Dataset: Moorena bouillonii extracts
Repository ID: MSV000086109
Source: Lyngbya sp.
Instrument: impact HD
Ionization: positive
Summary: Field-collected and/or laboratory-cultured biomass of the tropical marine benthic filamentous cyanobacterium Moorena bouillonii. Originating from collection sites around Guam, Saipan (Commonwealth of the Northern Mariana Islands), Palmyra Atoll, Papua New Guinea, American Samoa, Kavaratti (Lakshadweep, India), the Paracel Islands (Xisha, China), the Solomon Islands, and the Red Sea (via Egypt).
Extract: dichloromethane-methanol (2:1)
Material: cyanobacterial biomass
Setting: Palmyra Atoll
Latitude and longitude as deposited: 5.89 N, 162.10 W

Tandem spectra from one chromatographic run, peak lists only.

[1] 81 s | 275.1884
mz: [79.0222,81.0390,91.0246,93.0396,95.0560,105.0418,107.0578,117.0432,119.0596,121.0753,129.0454,131.0612,133.0769,137.0357,143.0622,145.0771,147.0950,159.0949]
ab: [23,19,55,30,25,100,29,35,64,22,19,47,38,48,25,38,30,25]

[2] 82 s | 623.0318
mz: [269.9247,289.9330,331.9453,333.9413,351.9524,353.9472,393.9644,395.9611,413.9725,415.9672,455.9839,457.9792,475.9899,477.9855,540.0046,541.0078,558.0154,623.0319]
ab: [4,6,10,4,8,4,18,3,10,12,18,5,18,33,89,10,28,100]

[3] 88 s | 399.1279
mz: [115.9337,133.9458,279.0815,280.0867,295.1130,296.1186,308.0849,323.1084,324.0779,326.0972,335.0727,338.0963,339.1097,340.1131,341.1152,352.0771,367.1020,368.1042]
ab: [66,37,23,29,17,33,58,28,21,18,40,19,20,100,39,16,82,18]

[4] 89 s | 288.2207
mz: [91.0243,105.0418,109.0748,115.0276,117.0439,118.0468,119.0593,129.0437,131.0607,132.0647,133.0754,173.1129,174.1146,175.1274,184.1503,200.1257,218.1338,288.2213]
ab: [10,3,4,4,100,9,5,2,55,7,5,23,3,8,3,4,3,45]

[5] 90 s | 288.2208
mz: [91.0238,105.0422,109.0733,115.0272,117.0434,118.0469,119.0590,129.0448,131.0608,132.0652,133.0774,173.1120,174.1147,175.1278,184.1513,200.1260,218.1383,288.2208]
ab: [10,4,3,4,100,7,6,1,48,5,5,21,2,8,7,1,3,43]

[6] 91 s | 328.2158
mz: [81.0406,86.0669,105.0412,137.0370,151.0504,310.2051,328.2150]
ab: [4,4,5,11,3,5,100]

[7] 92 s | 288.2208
mz: [91.0242,105.0415,109.0736,115.0293,117.0433,118.0467,119.0594,129.0441,131.0612,132.0648,133.0760,147.0930,173.1122,174.1169,175.1272,184.1509,218.1384,288.2210]
ab: [10,5,2,4,100,7,5,2,48,4,4,1,19,2,5,4,3,34]

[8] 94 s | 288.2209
mz: [67.0200,91.0249,105.0419,115.0260,117.0436,118.0477,119.0588,131.0611,132.0648,133.0758,145.0779,173.1122,174.1137,175.1279,184.1519,200.1247,218.1368,288.2215]
ab: [2,11,4,4,100,8,6,46,5,5,3,17,2,5,3,3,4,39]

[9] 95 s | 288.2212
mz: [91.0240,105.0415,109.0731,115.0288,117.0433,118.0473,119.0583,129.0448,131.0609,132.0629,133.0775,144.0596,173.1123,174.1151,175.1280,184.1519,218.1384,288.2207]
ab: [8,3,3,2,100,8,7,2,42,4,4,2,15,2,5,3,3,35]

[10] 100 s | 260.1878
mz: [79.0220,103.0257,105.0422,106.0457,122.0720,130.9754,148.0536,148.9869]
ab: [11,9,100,13,6,5,9,3]

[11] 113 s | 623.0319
mz: [289.9323,290.9164,331.9452,351.9523,353.9470,373.9577,393.9644,395.9602,413.9706,415.9670,455.9836,457.9804,475.9904,477.9857,540.0043,541.0070,558.0155,623.0319]
ab: [7,5,11,7,5,5,20,5,12,12,19,6,22,37,92,11,31,100]

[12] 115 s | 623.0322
mz: [289.9334,290.9164,291.9274,331.9443,351.9516,373.9576,393.9647,413.9724,415.9670,455.9837,457.9793,475.9900,477.9862,478.9828,540.0040,541.0071,558.0151,623.0316]
ab: [6,4,4,11,8,4,18,13,12,17,5,19,33,4,85,11,30,100]

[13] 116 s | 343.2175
mz: [105.0424,119.0620,137.0356,147.0956,148.9908,183.1002,247.0418,343.2155]
ab: [5,9,20,4,6,5,4,100]

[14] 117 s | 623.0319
mz: [269.9249,289.9327,290.9157,331.9454,351.9516,393.9645,395.9597,413.9708,415.9680,455.9832,457.9799,475.9903,477.9860,478.9852,540.0042,541.0067,558.0154,623.0318]
ab: [4,6,4,11,9,20,4,13,11,19,5,21,36,4,88,11,29,100]

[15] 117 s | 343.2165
mz: [105.0429,137.0352,138.0402,147.0943,192.0846,271.1890,343.2153]
ab: [4,13,3,3,3,4,100]

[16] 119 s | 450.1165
mz: [105.0424,160.0556,339.1547,414.1414,450.1173]
ab: [6,5,7,4,100]

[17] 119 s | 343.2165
mz: [105.0405,144.0733,146.0725,277.1655,343.2165]
ab: [7,4,8,5,100]

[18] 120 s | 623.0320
mz: [287.9362,289.9321,331.9452,351.9532,353.9478,373.9577,393.9648,413.9718,415.9668,455.9841,457.9784,475.9902,477.9854,478.9840,540.0045,541.0080,558.0155,623.0321]
ab: [4,6,11,7,5,4,20,12,12,15,5,19,32,4,84,10,28,100]

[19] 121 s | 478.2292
mz: [442.2541,478.2285]
ab: [2,100]

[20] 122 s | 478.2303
mz: [105.0433,442.2517,443.2528,478.2301]
ab: [1,2,1,100]

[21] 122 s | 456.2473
mz: [81.0377,136.0520,137.0372,147.0215,155.0032,157.0003,164.0492,165.0338,183.0022,184.9983,189.1459,200.0288,201.0137,202.0275,218.0416,219.0441,220.0396,424.2201]
ab: [11,27,15,20,28,11,42,24,52,14,14,41,26,20,100,10,37,27]

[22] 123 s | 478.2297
mz: [363.1861,442.2521,478.2294]
ab: [1,2,100]

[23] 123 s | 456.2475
mz: [81.0386,119.0229,136.0511,137.0354,147.0214,155.0040,164.0497,165.0334,182.0176,183.0016,200.0297,201.0132,202.0253,218.0417,219.0448,220.0387,424.2187,426.2153]
ab: [14,13,16,13,18,28,64,31,12,54,39,24,14,100,15,36,29,12]

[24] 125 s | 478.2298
mz: [363.1857,414.2556,442.2500,450.2340,478.2297]
ab: [1,1,1,1,100]

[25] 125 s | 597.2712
mz: [225.0857,253.1216,254.1217,255.0954,256.0987,271.1332,311.0945,372.1659,386.1726,412.1684,414.1780,430.1826,432.1873,492.2083,523.2325,565.2438,566.2495,567.2503]
ab: [9,16,6,3,4,6,3,7,4,4,9,5,16,5,4,100,28,9]

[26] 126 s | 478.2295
mz: [95.0562,363.1876,412.1788,414.2540,442.2445,450.2478,478.2301]
ab: [1,1,1,1,1,1,100]

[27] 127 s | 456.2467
mz: [119.0232,133.0768,136.0513,137.0363,147.0225,155.0034,164.0493,165.0338,182.0185,183.0020,184.9990,200.0286,201.0148,202.0265,218.0417,219.0461,220.0386,424.2190]
ab: [13,12,22,12,21,26,56,27,12,50,16,35,21,13,100,16,30,33]

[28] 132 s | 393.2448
mz: [149.0010,337.1677,391.2370,393.2451]
ab: [15,3,2,100]

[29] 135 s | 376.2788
mz: [91.0246,93.0395,95.0560,103.0274,109.0726,121.0391,122.0424,133.0765,136.0531,138.0671,147.0947,163.1299,164.0503,189.1457,220.1156,248.1517,344.2497,345.2524]
ab: [4,2,2,5,2,100,11,2,2,16,3,2,8,3,3,2,21,5]

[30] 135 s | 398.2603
mz: [74.8999,113.9356,115.9326,131.9487,133.9453,151.9600,175.0092,229.9048,247.9190,289.9315,311.9366,351.9512,361.2341,373.9560,393.9638,398.2607]
ab: [2,2,10,2,7,2,2,2,3,2,2,2,2,1,2,100]

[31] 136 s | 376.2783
mz: [81.0375,91.0241,93.0402,95.0565,103.0259,109.0720,121.0388,122.0425,123.0912,133.0763,138.0677,164.0493,189.1448,207.1580,224.1850,234.1344,344.2505,345.2560]
ab: [1,2,3,3,2,1,100,7,1,2,11,7,2,1,1,2,18,3]

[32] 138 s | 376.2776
mz: [81.0381,91.0243,93.0399,95.0562,103.0255,109.0737,119.0596,121.0389,122.0426,123.0913,136.0511,138.0673,164.0496,189.1463,220.1179,234.1348,344.2498,345.2536]
ab: [1,2,3,2,3,2,1,100,10,2,2,10,6,2,1,1,15,3]

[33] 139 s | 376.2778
mz: [91.0244,93.0402,95.0558,103.0259,109.0737,119.0589,121.0390,122.0424,123.0918,138.0675,139.0709,147.0951,164.0497,189.1447,220.1175,234.1340,344.2502,345.2537]
ab: [3,2,3,4,2,2,100,10,2,13,1,1,8,3,1,1,14,3]

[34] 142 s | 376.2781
mz: [81.0385,93.0398,95.0560,103.0257,109.0738,121.0390,122.0427,123.0911,133.0771,136.0517,138.0676,164.0494,165.1426,189.1461,220.1174,224.1850,344.2496,345.2522]
ab: [2,4,2,3,2,100,8,2,2,2,11,7,1,3,1,2,18,3]

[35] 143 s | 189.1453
mz: [79.0221,81.0381,91.0244,92.0290,93.0403,95.0564,105.0420,107.0583,117.0436,119.0594,121.0747,131.0604,133.0769,137.0027,145.0779,147.0941,161.1105,189.1449]
ab: [16,7,86,8,11,23,100,14,24,80,11,24,65,9,15,32,10,18]

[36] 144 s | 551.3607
mz: [263.1190,264.1221,269.1297,281.1310,282.1341,295.1471,296.1509,299.1424,300.1459,301.1576,313.1588,314.1619,315.1630,317.1540,331.1701,332.1733,333.1747,551.3605]
ab: [8,1,1,21,3,38,6,15,2,1,100,17,2,2,52,9,2,10]

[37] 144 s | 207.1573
mz: [67.0202,79.0225,81.0388,91.0242,93.0401,95.0562,105.0419,107.0581,109.0733,119.0595,121.0752,133.0769,137.0718,147.0941,161.1106,163.1271,189.1449,207.1577]
ab: [20,51,48,97,67,72,100,55,42,79,33,91,24,54,15,29,60,24]

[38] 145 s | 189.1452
mz: [79.0224,81.0383,91.0243,93.0397,95.0564,103.0255,105.0419,107.0574,117.0442,119.0597,131.0611,133.0773,134.0811,145.0775,146.0845,147.0941,161.1116,189.1449]
ab: [18,9,83,16,17,8,100,12,30,69,29,71,9,16,7,34,9,20]

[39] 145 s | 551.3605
mz: [263.1189,264.1234,269.1300,281.1310,282.1337,295.1472,296.1507,299.1423,300.1467,301.1584,313.1586,314.1620,315.1630,317.1534,331.1701,332.1738,333.1731,551.3600]
ab: [9,1,2,21,4,41,7,17,3,2,100,18,2,2,53,9,1,9]

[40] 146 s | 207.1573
mz: [67.0199,79.0222,81.0385,91.0242,93.0404,95.0562,105.0419,107.0576,109.0375,109.0739,119.0594,121.0755,123.0907,133.0770,137.0724,147.0941,163.1276,189.1450]
ab: [24,53,49,100,71,65,88,53,18,30,76,30,18,75,18,39,25,51]

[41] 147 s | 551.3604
mz: [263.1189,264.1211,281.1307,282.1347,295.1475,296.1505,297.1519,299.1426,300.1464,301.1602,313.1586,314.1625,315.1609,317.1535,331.1702,332.1740,333.1727,551.3602]
ab: [8,1,23,3,40,7,1,15,3,2,100,16,3,3,53,10,1,9]

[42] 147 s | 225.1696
mz: [67.0201,79.0224,81.0386,83.0540,91.0242,93.0401,95.0562,105.0419,107.0577,109.0738,119.0593,121.0751,123.0910,133.0769,147.0940,163.1273,165.1436,189.1458]
ab: [21,28,73,13,54,41,100,58,35,57,48,16,15,53,25,19,13,23]

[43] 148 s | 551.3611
mz: [263.1193,264.1221,269.1305,281.1304,282.1344,295.1468,296.1507,299.1423,300.1467,301.1612,313.1588,314.1616,315.1649,317.1516,331.1702,332.1730,333.1725,551.3593]
ab: [8,2,1,20,3,39,6,16,2,2,100,18,2,2,53,9,1,9]

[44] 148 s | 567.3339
mz: [150.9987,165.0156,231.0691,233.0837,277.0917,278.0851,279.0919,280.0947,295.1089,297.1037,298.1071,311.1197,312.1233,315.1149,327.1376,329.1316,330.1347,535.3046]
ab: [3,4,4,9,3,4,42,8,6,100,18,19,3,8,3,57,10,8]

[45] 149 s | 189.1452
mz: [79.0229,81.0387,91.0244,93.0400,95.0563,103.0257,105.0419,106.0456,107.0580,117.0438,119.0595,131.0609,133.0770,134.0814,145.0777,147.0936,161.1099,189.1451]
ab: [19,10,99,17,17,11,100,11,12,24,59,24,63,7,12,28,10,22]

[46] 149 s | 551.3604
mz: [263.1193,264.1239,269.1308,281.1311,282.1346,295.1475,296.1504,299.1425,300.1461,301.1586,313.1586,314.1625,315.1638,317.1539,331.1703,332.1738,333.1761,551.3607]
ab: [8,2,1,21,3,40,6,17,2,2,100,17,2,2,54,10,1,9]

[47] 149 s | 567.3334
mz: [165.0150,233.0837,277.0945,278.0849,279.0924,280.0956,295.1085,297.1038,298.1071,311.1201,312.1246,315.1160,327.1361,329.1317,330.1348,333.1271,535.3060,536.3105]
ab: [4,8,5,4,42,8,7,100,18,19,3,7,4,57,11,4,8,3]

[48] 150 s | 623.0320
mz: [125.9665,269.9249,289.9317,331.9446,351.9513,353.9471,393.9650,413.9713,415.9668,455.9841,457.9806,475.9912,477.9863,540.0046,541.0067,558.0156,559.0180,623.0320]
ab: [4,4,6,10,9,5,20,13,11,16,6,18,33,87,10,28,4,100]

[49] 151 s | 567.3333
mz: [150.9985,165.0157,233.0837,277.0962,278.0851,279.0926,280.0958,295.1079,297.1043,298.1074,311.1202,312.1236,315.1151,327.1368,329.1317,330.1351,535.3055,567.3328]
ab: [3,4,9,4,3,40,9,6,100,20,18,3,8,4,57,9,8,3]

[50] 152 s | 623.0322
mz: [289.9323,290.9160,331.9444,351.9513,353.9467,373.9578,393.9640,413.9717,415.9669,455.9828,457.9796,475.9907,477.9861,478.9839,540.0046,541.0070,558.0161,623.0319]
ab: [6,5,11,8,4,4,19,13,12,17,6,18,33,4,88,12,28,100]

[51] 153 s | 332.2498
mz: [81.0380,95.0566,103.0265,105.0420,106.0454,119.0590,120.0547,122.0706,130.0409,137.1091,148.0531,161.1111,190.1040,204.1204,218.1364,232.1561,300.2215,301.2238]
ab: [3,5,3,100,9,3,2,15,3,2,15,4,4,3,3,2,15,3]

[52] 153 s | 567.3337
mz: [178.9576,229.0550,233.0811,279.0914,280.0948,295.1071,297.1041,298.1089,309.1279,311.1202,313.1578,315.1180,329.1320,330.1349,535.1956,535.3090,565.2508,567.3279]
ab: [8,5,11,43,8,11,100,16,5,22,7,6,69,11,5,6,8,6]

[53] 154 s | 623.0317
mz: [269.9249,289.9325,329.9496,331.9446,351.9517,353.9472,393.9640,413.9725,415.9670,455.9827,457.9790,475.9905,477.9861,478.9871,540.0046,541.0064,558.0150,623.0319]
ab: [4,6,4,11,8,4,20,14,12,19,6,20,34,4,91,10,28,100]

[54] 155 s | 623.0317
mz: [125.9663,289.9316,331.9457,351.9520,353.9465,393.9649,395.9604,413.9711,415.9674,455.9834,457.9794,475.9898,477.9861,478.9877,540.0042,541.0074,558.0153,623.0317]
ab: [4,6,11,8,4,19,4,11,13,17,7,21,35,5,88,10,29,100]

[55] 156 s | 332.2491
mz: [79.0223,81.0379,95.0560,97.0722,105.0420,106.0459,122.0710,130.0404,133.0777,137.1095,148.0529,161.1114,190.1036,204.1205,218.1390,258.2077,300.2203,301.2243]
ab: [2,2,6,2,100,7,17,4,2,2,19,3,3,4,3,3,16,3]

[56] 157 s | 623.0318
mz: [269.9241,289.9319,331.9451,351.9518,353.9475,393.9640,395.9596,413.9722,415.9670,455.9830,457.9789,475.9904,477.9854,478.9856,540.0043,541.0073,558.0152,623.0316]
ab: [4,7,11,7,4,19,4,12,12,17,6,19,33,4,87,11,29,100]

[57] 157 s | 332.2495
mz: [81.0380,95.0558,103.0257,105.0418,106.0450,120.0564,122.0708,130.0415,137.1093,148.0531,149.0567,161.1113,190.1049,204.1205,218.1371,230.1390,300.2214,301.2264]
ab: [2,6,2,100,6,3,13,3,3,20,3,4,3,3,2,2,16,3]

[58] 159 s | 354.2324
mz: [105.0426,111.0145,123.0583,123.0907,125.0707,137.0356,138.0392,147.0922,149.1124,161.0752,165.1077,171.0955,175.1291,191.1596,259.1924,297.1053,305.2011,354.2322]
ab: [5,8,4,5,4,90,6,4,5,8,5,6,5,5,5,6,11,100]

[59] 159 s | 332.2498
mz: [79.0230,81.0384,93.0399,95.0220,95.0561,103.0250,105.0418,106.0449,119.0593,122.0706,148.0526,161.1107,190.1071,204.1228,218.1384,244.1541,300.2205,301.2247]
ab: [2,3,3,2,11,3,100,9,3,19,15,3,3,5,3,2,16,3]

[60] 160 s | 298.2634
mz: [69.0360,71.0522,79.0230,81.0370,83.0541,88.0825,91.0237,95.0564,105.0420,109.0738,133.0768,135.0920,156.1167,161.1110,170.1345,184.1513,224.2193,266.2351]
ab: [11,14,11,23,14,26,14,42,22,9,17,14,29,27,20,18,10,100]
